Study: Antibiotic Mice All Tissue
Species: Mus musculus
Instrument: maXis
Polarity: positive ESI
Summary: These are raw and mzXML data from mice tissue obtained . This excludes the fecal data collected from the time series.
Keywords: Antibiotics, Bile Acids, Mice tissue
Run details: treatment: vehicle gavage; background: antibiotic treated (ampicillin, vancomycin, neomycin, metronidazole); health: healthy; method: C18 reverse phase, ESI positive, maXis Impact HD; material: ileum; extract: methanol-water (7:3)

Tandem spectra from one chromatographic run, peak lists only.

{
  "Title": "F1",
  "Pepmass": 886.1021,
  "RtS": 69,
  "m_z": [127.051,148.113,149.029,163.058,244.152,245.080,265.078,266.080,435.764,507.158,552.180,600.214,607.224,629.878,644.016,645.018,651.652,666.094,669.163,716.866,737.193,780.988],
  "RelativeIntensity": [7,3,7,3,4,4,100,11,4,5,4,5,4,5,32,5,4,4,3,4,4,3]
}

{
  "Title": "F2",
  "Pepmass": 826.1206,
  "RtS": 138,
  "m_z": [146.059,188.068,189.073,205.096,206.100,621.890,622.025,622.920,622.964,623.030,624.032],
  "RelativeIntensity": [2,57,7,29,3,2,100,1,2,13,2]
}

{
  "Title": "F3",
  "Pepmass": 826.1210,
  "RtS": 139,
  "m_z": [144.081,146.061,188.072,189.075,205.097,206.099,622.032,623.037,624.036],
  "RelativeIntensity": [1,2,69,7,28,3,100,17,3]
}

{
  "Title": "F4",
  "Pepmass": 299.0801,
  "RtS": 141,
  "m_z": [81.036,86.099,97.031,104.060,110.037,113.077,116.069,118.064,135.022,136.059,137.041,148.037,152.055,153.042,154.051,155.949,159.112,160.042,167.147,169.092,185.147,187.105,188.107,241.125,254.144],
  "RelativeIntensity": [8,4,4,3,4,3,7,5,15,67,3,3,100,22,4,4,4,4,4,7,4,30,8,4,4]
}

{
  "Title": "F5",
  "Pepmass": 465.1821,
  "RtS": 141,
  "m_z": [84.049,86.100,101.069,120.066,132.081,132.106,133.062,136.058,140.071,141.068,144.076,146.060,147.070,152.052,152.109,158.090,168.069,188.071,189.075,198.114,201.121,203.105,205.056,205.095,215.138,231.099,244.122,261.150],
  "RelativeIntensity": [4,6,4,3,6,7,4,4,3,4,5,40,3,3,3,3,4,100,15,6,4,17,3,8,3,4,8,9]
}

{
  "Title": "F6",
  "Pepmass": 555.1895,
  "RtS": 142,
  "m_z": [81.031,112.050,117.056,128.100,131.085,132.071,136.057,146.059,152.058,159.090,161.055,166.054,169.099,184.108,185.085,188.069,188.126,189.067,189.097,199.148,205.088,214.099,231.089,232.080,235.112,243.105,289.140,316.189],
  "RelativeIntensity": [19,60,4,5,5,7,4,10,11,4,6,4,5,4,5,100,4,9,4,5,9,4,4,4,5,4,4,5]
}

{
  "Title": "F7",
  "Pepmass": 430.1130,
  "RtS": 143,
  "m_z": [84.042,84.079,97.022,110.077,119.033,120.073,121.021,127.089,136.063,137.065,155.084,156.080,159.121,166.087,172.073,185.086,187.108,188.065,190.091,192.099,195.073,195.977,196.046,199.096,213.098,215.124,230.132,240.138],
  "RelativeIntensity": [11,7,8,8,11,14,9,8,100,7,8,9,11,7,13,8,21,12,7,9,12,8,11,7,12,8,7,9]
}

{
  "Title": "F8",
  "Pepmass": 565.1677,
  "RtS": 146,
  "m_z": [115.084,136.007,136.022,136.060,137.018,137.045,137.066,139.041,152.057,159.067,161.047,172.125,177.132,186.068,188.058,188.083,201.112,203.109,213.129,216.086,217.070,234.091,249.101,313.008,332.066,333.051,333.118,430.078],
  "RelativeIntensity": [3,10,9,100,3,5,10,3,3,3,3,2,2,3,3,4,4,2,2,10,5,3,3,3,20,4,2,2]
}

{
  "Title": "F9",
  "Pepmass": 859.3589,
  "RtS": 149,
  "m_z": [85.021,126.049,145.042,163.056,168.062,173.085,186.069,204.082,205.086,237.119,274.084,292.098,325.108,366.132,431.202,454.215,454.711,501.256,528.089,528.179,529.185,532.237,535.226,622.039,690.218,704.334,705.338,706.331],
  "RelativeIntensity": [8,13,8,45,14,19,11,100,10,13,12,9,21,37,6,12,7,13,8,24,10,8,7,8,11,66,20,7]
}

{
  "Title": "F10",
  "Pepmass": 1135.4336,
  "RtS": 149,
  "m_z": [173.087,189.072,204.084,205.089,223.090,274.090,275.090,292.101,293.100,325.111,366.140,367.143,432.210,454.155,488.242,528.193,529.179,572.136,575.049,657.232,658.218,690.233,775.259,819.265,820.305,925.297,969.467,1078.423],
  "RelativeIntensity": [5,5,35,5,5,87,11,100,14,5,65,18,7,6,4,9,6,7,5,52,21,7,4,5,4,4,5,7]
}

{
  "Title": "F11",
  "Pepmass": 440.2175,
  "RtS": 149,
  "m_z": [104.054,110.070,116.070,126.067,136.062,138.054,141.101,147.108,152.055,156.070,163.066,171.112,213.084,216.085,217.115,227.102,230.115,239.112,267.110,270.145,274.125,321.095,332.070,354.179,356.140,397.150,398.151,425.139],
  "RelativeIntensity": [5,16,8,6,100,5,5,5,14,8,6,10,5,15,22,19,5,7,9,5,7,5,5,6,6,7,5,6]
}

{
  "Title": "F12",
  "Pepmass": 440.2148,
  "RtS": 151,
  "m_z": [110.073,126.059,130.087,136.027,136.062,137.062,138.062,143.117,144.125,152.057,162.105,171.110,173.082,196.059,213.119,216.089,217.118,227.101,230.113,239.116,251.096,267.108,295.090,332.074,355.163,356.153,396.160,424.139],
  "RelativeIntensity": [10,2,2,2,100,6,2,5,2,14,2,3,3,2,2,12,11,4,2,3,2,5,2,4,3,4,3,3]
}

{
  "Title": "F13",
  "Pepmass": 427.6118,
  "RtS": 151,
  "m_z": [97.024,98.062,102.038,112.050,134.029,136.062,137.062,141.100,144.065,145.067,152.056,160.044,173.136,176.030,182.084,186.060,189.063,200.040,200.090,216.089,223.103,224.112,232.063,246.044,256.067,274.070,314.173,425.240],
  "RelativeIntensity": [4,5,5,18,6,100,9,3,59,4,3,4,3,4,3,4,3,6,3,8,12,4,7,8,4,3,3,6]
}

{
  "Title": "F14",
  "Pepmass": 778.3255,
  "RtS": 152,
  "m_z": [126.052,136.061,138.054,145.050,163.060,168.064,173.092,186.077,204.085,205.092,228.133,274.140,325.114,329.183,366.143,367.147,401.199,431.217,454.229,454.710,501.266,528.191,532.266,533.272,704.268,704.342,705.349,775.405],
  "RelativeIntensity": [5,6,5,8,27,11,24,9,100,10,4,7,5,3,21,3,3,4,4,3,6,4,9,3,3,26,13,3]
}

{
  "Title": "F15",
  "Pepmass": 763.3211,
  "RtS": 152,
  "m_z": [112.051,126.056,136.064,138.054,144.067,145.049,152.059,163.061,168.064,173.092,186.075,204.086,205.091,295.108,325.107,329.175,366.137,367.140,393.118,413.179,432.208,501.271,502.276,532.270,533.255,556.158,704.345,705.347],
  "RelativeIntensity": [6,7,8,6,5,12,7,43,17,40,19,100,5,11,4,7,16,4,4,4,6,8,4,17,4,4,34,15]
}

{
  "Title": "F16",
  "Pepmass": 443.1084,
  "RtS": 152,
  "m_z": [127.051,136.061,137.066,143.119,152.057,153.058,155.080,166.091,171.112,173.056,173.092,197.120,197.140,199.108,201.118,213.085,215.144,216.090,217.118,226.119,230.075,230.110,240.132,247.124,249.092,333.076,360.134,396.160],
  "RelativeIntensity": [8,100,7,12,87,5,9,6,5,4,4,4,4,5,8,5,5,15,9,12,5,10,4,5,7,5,4,4]
}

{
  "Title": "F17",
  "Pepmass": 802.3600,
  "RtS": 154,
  "m_z": [136.062,185.093,213.088,217.077,235.093,242.150,243.107,308.164,326.170,327.128,327.172,331.121,339.208,343.200,349.141,443.154,454.233,455.240,459.181,460.176,477.195,478.191,568.274,569.270,669.323,670.306,785.341,802.360],
  "RelativeIntensity": [12,19,64,14,25,16,45,15,72,19,21,15,13,25,12,15,100,14,35,12,70,13,40,13,29,17,30,90]
}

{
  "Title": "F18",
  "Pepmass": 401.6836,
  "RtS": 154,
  "m_z": [136.047,136.062,143.119,152.056,153.067,155.088,157.133,171.076,183.147,185.092,186.093,187.073,195.077,196.060,198.088,200.102,201.087,203.104,211.145,212.100,213.088,216.100,217.078,282.109,291.132,308.167,326.172,339.201],
  "RelativeIntensity": [13,20,12,15,14,13,12,31,28,100,14,20,20,21,17,14,20,15,18,20,73,25,17,15,14,15,25,15]
}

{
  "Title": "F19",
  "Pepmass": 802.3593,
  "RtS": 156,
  "m_z": [86.098,183.153,185.095,213.085,235.095,243.107,308.159,326.174,327.130,339.202,343.201,344.194,349.132,426.243,442.162,443.155,454.232,455.230,459.174,460.176,477.197,478.200,568.278,569.285,669.321,785.340,786.368,802.364],
  "RelativeIntensity": [15,18,12,56,22,27,13,65,17,14,27,13,17,13,26,15,100,18,19,26,50,22,51,14,34,18,17,100]
}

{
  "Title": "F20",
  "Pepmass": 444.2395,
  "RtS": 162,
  "m_z": [129.103,145.062,159.077,173.095,173.126,183.077,185.164,186.125,187.109,197.131,199.144,200.137,201.084,201.124,203.102,204.132,212.094,213.084,213.157,215.138,216.100,216.141,217.083,227.100,228.128,229.119,244.091,315.125],
  "RelativeIntensity": [10,13,15,19,12,14,13,9,10,9,11,10,10,37,17,19,9,15,10,100,10,16,10,22,13,11,22,11]
}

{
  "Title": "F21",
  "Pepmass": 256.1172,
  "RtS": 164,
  "m_z": [95.065,96.042,97.027,107.065,108.045,109.025,110.031,110.071,123.044,124.036,125.040,126.058,136.008,136.039,137.039,138.050,139.980,149.042,150.056,156.094,165.092,174.091,176.082,177.079,178.088,192.103,193.100,238.111],
  "RelativeIntensity": [8,10,12,6,11,8,6,10,7,17,6,15,6,56,11,8,6,17,62,6,10,6,9,6,7,100,9,18]
}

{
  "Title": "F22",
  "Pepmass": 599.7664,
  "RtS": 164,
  "m_z": [130.052,136.074,175.072,188.072,203.068,205.092,213.141,217.107,223.092,235.141,263.144,301.189,320.114,321.123,345.172,345.210,348.123,349.126,357.176,362.222,366.132,389.163,400.204,407.219,437.163,437.193,437.243,465.196],
  "RelativeIntensity": [9,100,15,12,26,11,8,9,7,14,17,10,8,8,9,7,41,12,7,7,46,8,7,10,9,10,7,10]
}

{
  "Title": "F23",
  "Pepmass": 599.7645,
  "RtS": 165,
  "m_z": [136.075,137.081,152.059,175.072,186.082,187.109,188.069,203.064,205.090,213.117,215.138,223.107,228.132,234.139,235.140,245.107,280.137,310.169,314.155,338.133,348.118,349.124,362.204,366.129,367.145,373.137,400.156,407.226],
  "RelativeIntensity": [100,15,8,10,7,9,12,17,7,7,12,9,9,12,23,7,10,7,7,13,51,10,13,42,10,7,7,15]
}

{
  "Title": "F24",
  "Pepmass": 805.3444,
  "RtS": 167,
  "m_z": [84.083,129.103,213.062,213.088,217.076,221.091,225.115,226.075,226.119,227.070,244.125,323.161,344.129,346.113,350.147,355.138,355.154,373.179,374.148,433.135,433.181,434.130,434.188,460.178,470.242,585.213,585.254,698.284],
  "RelativeIntensity": [10,100,10,25,10,13,9,9,48,11,41,9,11,9,9,10,10,16,9,35,25,9,9,11,9,12,11,10]
}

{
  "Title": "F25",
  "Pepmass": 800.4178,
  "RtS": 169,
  "m_z": [101.074,169.097,187.110,200.132,217.119,226.100,226.119,228.134,297.153,300.156,315.127,318.157,325.197,328.168,368.229,384.184,394.216,396.217,397.221,450.198,465.247,483.254,548.274,566.289,567.297,584.302,585.305,800.406],
  "RelativeIntensity": [9,12,13,9,21,12,16,11,41,10,12,11,14,12,11,11,11,53,9,11,10,30,11,47,17,42,14,100]
}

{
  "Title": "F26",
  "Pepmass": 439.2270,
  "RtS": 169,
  "m_z": [86.099,136.080,141.071,143.119,144.067,159.077,168.054,171.111,173.128,177.035,190.058,201.109,203.067,209.086,212.099,213.132,215.137,227.102,230.039,230.120,231.045,231.092,344.180,345.178,356.146,393.154,396.147,437.245],
  "RelativeIntensity": [9,10,8,20,8,19,9,12,11,10,10,8,8,10,9,14,19,15,100,13,9,8,10,8,13,9,11,19]
}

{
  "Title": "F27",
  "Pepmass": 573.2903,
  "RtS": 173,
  "m_z": [150.079,155.081,157.101,173.088,183.112,185.090,186.089,187.109,197.135,199.110,201.093,201.123,209.091,215.138,216.146,217.080,229.114,231.100,254.144,257.124,258.103,258.131,285.157,286.154,308.160,311.181,328.205,356.201],
  "RelativeIntensity": [9,14,12,10,14,13,26,15,9,12,9,11,22,100,13,18,18,12,11,24,10,10,9,12,13,9,15,11]
}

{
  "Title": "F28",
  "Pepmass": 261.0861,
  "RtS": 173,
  "m_z": [89.032,103.055,107.044,108.070,115.052,116.055,117.051,118.032,118.066,120.086,127.122,135.048,141.059,142.064,142.985,143.076,145.067,146.064,154.069,170.061,170.991,171.063,178.151,188.072],
  "RelativeIntensity": [8,5,4,5,21,10,6,5,8,6,4,5,17,35,5,9,5,5,5,100,5,5,5,8]
}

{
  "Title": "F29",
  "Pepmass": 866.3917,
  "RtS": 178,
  "m_z": [106.054,121.073,145.052,155.083,175.121,185.088,201.087,204.092,224.126,240.094,244.109,245.186,258.113,259.094,262.142,301.111,329.148,330.149,380.228,392.148,401.124,409.207,412.194,446.084,458.187,591.251,609.286,866.395],
  "RelativeIntensity": [5,6,11,5,7,6,10,11,5,10,5,5,6,8,9,6,40,10,6,7,6,24,6,5,15,5,6,100]
}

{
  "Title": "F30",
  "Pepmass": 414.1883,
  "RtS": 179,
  "m_z": [85.030,116.072,120.052,136.072,155.082,160.041,162.041,171.114,175.102,181.099,183.092,184.072,186.088,187.111,201.123,213.103,215.140,221.089,226.082,231.116,241.110,243.135,251.104,272.155,284.107,294.138,398.127,414.184],
  "RelativeIntensity": [10,22,9,6,6,6,7,8,6,13,6,100,10,6,14,8,21,7,6,7,9,8,6,9,7,6,8,20]
}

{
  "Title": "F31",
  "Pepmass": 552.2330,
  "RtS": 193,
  "m_z": [120.083,121.085,130.052,136.077,145.063,159.078,160.080,169.061,175.118,177.091,188.068,195.081,207.062,210.090,213.126,216.095,217.099,235.111,239.065,251.112,256.092,257.094,258.108,261.121,263.108,264.104,274.103,300.110],
  "RelativeIntensity": [100,14,8,4,6,17,5,4,4,6,3,5,5,3,4,4,5,6,7,3,11,5,4,7,18,5,15,9]
}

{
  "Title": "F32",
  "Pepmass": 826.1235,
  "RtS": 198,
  "m_z": [132.082,146.060,147.076,162.056,175.082,177.058,187.112,188.071,189.076,204.089,204.138,205.096,206.098,213.105,213.125,227.169,241.030,258.109,286.140,329.155,338.186,399.168,478.783,622.032,623.037,624.038,625.052,742.421],
  "RelativeIntensity": [1,4,1,2,1,1,2,46,5,1,3,27,4,1,2,1,1,2,1,1,1,1,1,100,12,3,1,1]
}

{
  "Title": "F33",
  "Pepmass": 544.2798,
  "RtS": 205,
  "m_z": [116.073,127.041,136.076,144.078,146.059,147.049,159.091,167.070,169.136,171.091,173.129,184.077,185.094,187.100,188.071,189.073,197.132,198.128,199.106,201.124,205.100,212.101,227.136,229.157,234.136,240.145,243.113,284.132],
  "RelativeIntensity": [20,4,4,3,12,4,6,4,3,4,9,4,6,4,100,16,6,4,5,7,6,3,4,5,4,4,3,4]
}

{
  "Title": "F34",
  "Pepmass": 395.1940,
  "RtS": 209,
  "m_z": [102.057,103.055,115.080,116.072,120.083,136.077,155.083,157.063,158.099,159.078,166.089,171.080,173.086,174.062,176.044,188.067,199.085,212.135,215.078,216.122,217.137,221.133,222.128,230.042,230.136,243.110,301.073,341.183],
  "RelativeIntensity": [8,15,9,9,100,13,8,10,13,9,11,7,8,8,7,14,11,10,10,8,9,9,8,10,10,12,8,9]
}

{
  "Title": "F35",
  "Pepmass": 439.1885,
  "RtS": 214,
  "m_z": [91.055,129.100,164.106,175.123,181.134,184.073,196.058,197.123,201.055,212.106,213.076,213.118,220.084,235.076,237.083,242.109,252.113,256.058,263.063,265.059,265.087,291.067,296.112,298.108,323.093,324.101,362.198,422.155],
  "RelativeIntensity": [9,11,10,9,9,76,11,12,91,15,13,10,9,10,10,10,11,20,14,12,26,27,21,13,100,25,15,18]
}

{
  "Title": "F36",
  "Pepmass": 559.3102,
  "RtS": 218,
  "m_z": [127.037,141.073,143.114,155.084,162.056,163.057,171.110,185.129,187.075,190.051,197.130,199.180,201.086,203.140,207.066,208.062,209.064,215.137,227.099,239.178,258.112,259.121,262.073,286.143,287.140,300.155,325.189,357.179],
  "RelativeIntensity": [5,5,7,5,100,9,10,5,5,22,10,6,5,5,5,20,8,8,8,7,18,6,4,32,10,5,5,9]
}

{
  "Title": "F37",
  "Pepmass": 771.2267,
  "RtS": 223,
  "m_z": [175.042,187.112,207.067,208.069,213.088,269.161,283.061,301.070,313.072,337.061,350.085,367.089,369.119,391.088,400.173,404.180,409.100,415.224,433.096,447.166,463.126,464.128,511.129,531.109,531.129,651.168,681.162,705.194],
  "RelativeIntensity": [16,5,100,9,4,4,9,13,8,8,4,11,11,8,5,4,4,5,4,4,5,4,6,5,5,6,5,6]
}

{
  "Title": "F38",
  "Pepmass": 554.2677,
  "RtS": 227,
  "m_z": [466.199,467.200,470.230,471.235,480.227,482.231,483.235,484.231,485.235,488.245,500.162,500.243,501.246,502.241,503.242,506.248,518.252,519.256,520.183,520.254,521.258,536.263,537.265,538.187,538.264,539.262,545.269,554.274],
  "RelativeIntensity": [2,1,3,1,2,26,10,7,2,1,1,26,12,5,1,1,48,18,1,12,2,44,17,1,13,2,1,100]
}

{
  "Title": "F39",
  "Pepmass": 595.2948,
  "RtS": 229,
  "m_z": [126.021,208.061,319.238,335.239,337.256,462.273,484.234,500.239,502.242,516.221,518.252,519.252,520.250,521.253,534.252,535.243,536.255,537.254,538.255,539.276,552.253,553.246,554.264,555.277,556.273,570.256,572.273,573.283],
  "RelativeIntensity": [8,8,11,10,18,25,8,13,8,8,32,15,9,10,21,8,81,32,22,9,31,11,100,43,20,14,39,13]
}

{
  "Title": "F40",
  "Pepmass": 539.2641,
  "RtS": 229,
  "m_z": [335.245,337.260,355.267,462.270,463.286,464.276,478.285,480.290,481.286,484.254,485.262,486.255,500.251,502.257,502.314,503.242,504.259,508.268,512.263,518.259,519.260,520.270,521.270,522.275,523.277,530.288,536.264,537.270],
  "RelativeIntensity": [3,2,2,5,5,3,2,4,2,9,3,3,2,19,3,5,5,2,2,9,3,100,44,28,9,2,24,20]
}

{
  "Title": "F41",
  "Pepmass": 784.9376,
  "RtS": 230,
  "m_z": [126.022,337.252,338.256,355.266,356.266,450.278,462.267,463.270,464.273,480.278,481.282,482.280,483.276,484.245,498.290,499.287,500.294,516.304,517.295],
  "RelativeIntensity": [4,3,1,3,1,2,25,9,2,100,29,9,2,1,13,4,2,4,1]
}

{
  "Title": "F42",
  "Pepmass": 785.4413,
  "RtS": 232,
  "m_z": [126.024,319.248,337.259,338.267,355.271,356.273,462.275,463.281,464.277,480.287,481.292,482.285,483.287,484.241,498.291,499.305,500.289,516.307,517.317],
  "RelativeIntensity": [6,2,3,1,4,1,23,7,3,100,29,8,3,2,14,5,2,3,1]
}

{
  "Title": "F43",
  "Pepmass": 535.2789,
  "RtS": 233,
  "m_z": [126.026,159.123,161.134,173.134,208.065,319.245,337.256,338.264,355.268,356.270,373.279,374.285,450.275,462.275,463.276,464.272,480.284,481.284,482.280,498.292,499.255,500.227,501.223,502.261,518.232,519.240,520.266,521.270],
  "RelativeIntensity": [29,4,3,3,4,4,20,4,24,8,6,4,6,41,15,4,51,11,4,11,3,11,3,4,67,22,100,12]
}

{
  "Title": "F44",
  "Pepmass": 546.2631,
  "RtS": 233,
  "m_z": [126.024,175.113,213.165,302.148,337.257,355.266,450.287,462.271,463.274,480.281,481.285,482.268,484.238,498.284,502.253,503.261,520.264,521.266,522.269,534.200,536.242,537.248,538.270,538.774,539.276,539.769,540.272,546.265],
  "RelativeIntensity": [40,4,4,5,14,12,5,25,9,17,6,3,8,4,14,6,38,14,10,5,5,6,21,10,16,7,4,100]
}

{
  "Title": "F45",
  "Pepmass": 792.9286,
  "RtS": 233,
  "m_z": [126.025,276.166,337.253,355.263,356.269,450.279,462.270,463.276,464.272,480.284,481.217,481.289,482.284,483.279,498.238,498.295,499.301,500.219,500.298,516.300,538.784],
  "RelativeIntensity": [4,2,5,4,1,1,25,6,2,100,2,23,9,2,1,12,2,2,2,1,1]
}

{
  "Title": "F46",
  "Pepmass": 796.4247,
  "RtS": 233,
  "m_z": [126.023,161.137,208.066,337.259,338.262,355.266,356.269,373.276,450.275,462.274,463.277,464.279,480.147,480.283,481.203,481.287,482.288,483.296,498.292,499.308,500.222,500.299,501.227,538.283,539.274,539.778,540.281,787.444],
  "RelativeIntensity": [11,2,3,6,2,5,2,2,2,26,16,4,2,100,2,35,16,2,19,4,3,2,2,2,2,2,1,2]
}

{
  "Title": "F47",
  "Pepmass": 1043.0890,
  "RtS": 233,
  "m_z": [362.137,369.163,431.234,444.255,462.266,463.274,474.294,476.213,480.169,480.282,481.280,482.278,489.283,494.262,498.297,499.301,503.272,516.310,517.294,527.338,528.291,530.310,604.397,785.947,1031.599,1032.600,1033.618,1036.553],
  "RelativeIntensity": [5,5,6,7,16,10,7,5,6,100,30,9,5,6,33,10,5,17,6,6,5,8,5,9,9,12,9,5]
}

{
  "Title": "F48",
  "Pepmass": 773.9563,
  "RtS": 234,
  "m_z": [126.025,260.201,261.201,337.258,355.266,450.270,451.282,462.228,462.274,462.765,463.275,464.277,474.291,480.285,481.288,482.295,483.258,498.296,499.265,499.309,500.309,510.255,514.284,516.307,517.305,518.314,519.351,521.261],
  "RelativeIntensity": [8,35,3,5,3,2,1,3,14,2,9,2,1,100,24,5,2,27,3,4,3,2,2,7,3,3,2,2]
}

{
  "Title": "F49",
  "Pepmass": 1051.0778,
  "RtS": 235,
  "m_z": [260.196,373.288,450.263,462.274,463.261,480.207,480.280,481.292,482.281,498.289,499.300,516.303,517.300,518.295,531.352,533.284,533.308,535.295,538.293,540.288,555.234,792.453,793.408,1031.604,1032.602,1033.607,1035.611,1051.088],
  "RelativeIntensity": [3,4,4,12,5,3,100,38,17,26,11,17,5,5,3,4,4,4,4,4,3,3,3,6,8,3,3,5]
}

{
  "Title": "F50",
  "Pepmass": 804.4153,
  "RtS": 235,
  "m_z": [132.110,157.093,171.104,229.145,263.136,286.208,288.203,289.205,290.210,292.200,317.221,385.230,403.211,462.274,463.277,480.282,481.278,482.290,498.294,499.301,536.228,539.283,546.319,573.322,576.327,577.286,578.310,579.305],
  "RelativeIntensity": [2,2,3,2,2,2,100,11,3,2,4,2,2,5,2,17,10,2,6,2,2,2,2,2,3,2,2,2]
}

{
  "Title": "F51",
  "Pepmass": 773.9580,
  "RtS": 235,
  "m_z": [126.024,260.198,337.254,355.267,356.267,450.273,462.273,463.277,464.277,480.284,481.287,482.284,483.287,498.295,499.298,500.299,516.306,517.308,518.298],
  "RelativeIntensity": [6,8,4,3,1,1,25,6,2,100,30,11,1,22,6,2,6,3,1]
}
